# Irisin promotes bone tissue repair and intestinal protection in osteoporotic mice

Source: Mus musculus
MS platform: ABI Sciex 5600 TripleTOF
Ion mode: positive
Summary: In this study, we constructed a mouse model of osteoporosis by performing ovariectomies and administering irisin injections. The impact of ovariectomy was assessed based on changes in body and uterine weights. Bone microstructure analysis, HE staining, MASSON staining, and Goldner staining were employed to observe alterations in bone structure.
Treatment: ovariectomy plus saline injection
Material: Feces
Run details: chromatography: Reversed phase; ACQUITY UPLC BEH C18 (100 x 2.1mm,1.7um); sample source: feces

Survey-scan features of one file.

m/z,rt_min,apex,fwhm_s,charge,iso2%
186.124,0.80,1.3e6,3,-,-
164.128,0.80,1.3e6,3,-,-
290.064,0.80,1.1e6,3,-,-
205.155,0.80,1.1e6,3,-,-
189.025,0.80,1.0e6,3,-,-
334.091,0.80,1.0e6,3,-,-
320.075,0.80,9.7e5,3,-,-
263.062,0.80,9.6e5,3,-,-
305.085,0.81,9.4e6,3,-,-
161.030,0.81,8.6e6,4,-,-
117.103,0.81,7.7e6,3,-,-
127.050,0.81,7.2e6,3,-,-
138.053,0.81,6.6e6,3,-,-
293.064,0.81,6.2e6,3,-,-
157.061,0.81,6.1e6,4,-,-
406.133,0.81,5.8e6,3,-,-
277.090,0.81,5.4e6,3,-,-
453.101,0.81,4.9e6,4,-,-
87.045,0.81,4.4e6,4,-,-
144.618,0.81,4.3e6,3,-,-
238.129,0.81,4.0e6,5,-,-
214.059,0.81,3.6e6,4,-,-
178.108,0.81,3.5e6,5,-,-
113.071,0.81,3.2e6,4,-,-
335.095,0.81,3.1e6,5,-,-
177.050,0.81,3.1e6,3,-,-
164.092,0.81,2.9e6,14,-,-
115.087,0.81,2.9e6,5,-,-
397.155,0.81,2.9e6,4,-,-
134.058,0.81,2.8e6,3,-,-
247.079,0.81,2.7e6,3,-,-
437.127,0.81,2.5e6,3,-,-
136.048,0.81,2.4e6,3,-,-
199.081,0.81,2.4e6,3,-,-
296.135,0.81,2.2e6,5,-,-
243.146,0.81,2.1e6,3,-,-
102.092,0.81,2.1e6,11,-,-
175.072,0.81,2.0e6,13,-,-
294.167,0.81,2.0e6,4,-,-
365.086,0.81,1.9e6,3,-,-
290.073,0.81,1.9e6,10,-,-
98.061,0.81,1.8e6,15,-,-
326.145,0.81,1.8e6,5,-,-
241.130,0.81,1.8e6,15,-,-
543.133,0.81,1.7e6,4,-,-
129.066,0.81,1.6e6,23,-,-
88.534,0.81,1.5e6,3,-,-
110.072,0.81,1.2e6,3,-,-
288.106,0.81,1.1e6,3,-,-
279.156,0.82,9.0e6,4,-,-
198.088,0.82,8.9e6,3,-,-
302.122,0.82,8.3e6,3,-,-
87.535,0.82,6.7e6,5,-,-
143.082,0.82,6.0e6,5,-,-
99.043,0.82,4.4e6,4,-,-
161.092,0.82,3.2e6,4,-,-
217.069,0.82,3.0e6,12,-,-
249.145,0.82,2.8e6,5,-,-
177.007,0.82,2.5e6,3,-,-
233.043,0.82,2.3e6,7,-,-
208.118,0.82,2.2e6,4,-,-
95.523,0.82,2.2e6,3,-,-
169.098,0.82,2.1e6,7,-,-
191.103,0.82,1.7e6,9,-,-
253.130,0.82,1.6e6,3,-,-
331.150,0.82,1.4e6,3,-,-
83.050,0.83,8.6e6,3,-,-
229.119,0.83,7.7e6,5,-,-
339.177,0.83,7.5e6,3,-,-
149.131,0.83,7.5e6,5,-,-
222.098,0.83,6.6e6,17,-,-
119.084,0.83,6.3e6,3,-,-
269.125,0.83,5.8e6,4,-,-
126.066,0.83,5.6e6,4,-,-
278.124,0.83,5.4e6,7,-,-
412.182,0.83,4.8e6,3,-,-
82.066,0.83,4.7e6,3,-,-
185.092,0.83,4.3e6,4,-,-
351.177,0.83,4.0e6,4,-,-
81.045,0.83,3.9e6,3,-,-
337.161,0.83,2.9e6,5,-,-
88.076,0.83,2.9e6,16,-,-
242.114,0.83,2.9e6,5,-,-
183.113,0.83,2.7e6,5,-,-
172.072,0.83,2.3e6,5,-,-
140.071,0.83,2.2e6,3,-,-
333.166,0.83,1.9e6,6,-,-
310.150,0.83,1.9e6,3,-,-
209.104,0.83,1.9e6,3,-,-
170.093,0.83,1.9e6,11,-,-
287.161,0.83,1.7e6,3,-,-
257.150,0.83,1.7e6,5,-,-
246.145,0.83,1.7e6,3,-,-
172.108,0.83,1.6e6,5,-,-
111.056,0.83,1.5e6,4,-,-
301.141,0.83,1.5e6,7,-,-
276.156,0.83,1.3e6,3,-,-
304.151,0.84,8.6e6,3,-,-
146.093,0.84,8.6e6,2,-,-
201.124,0.84,8.4e6,4,-,-
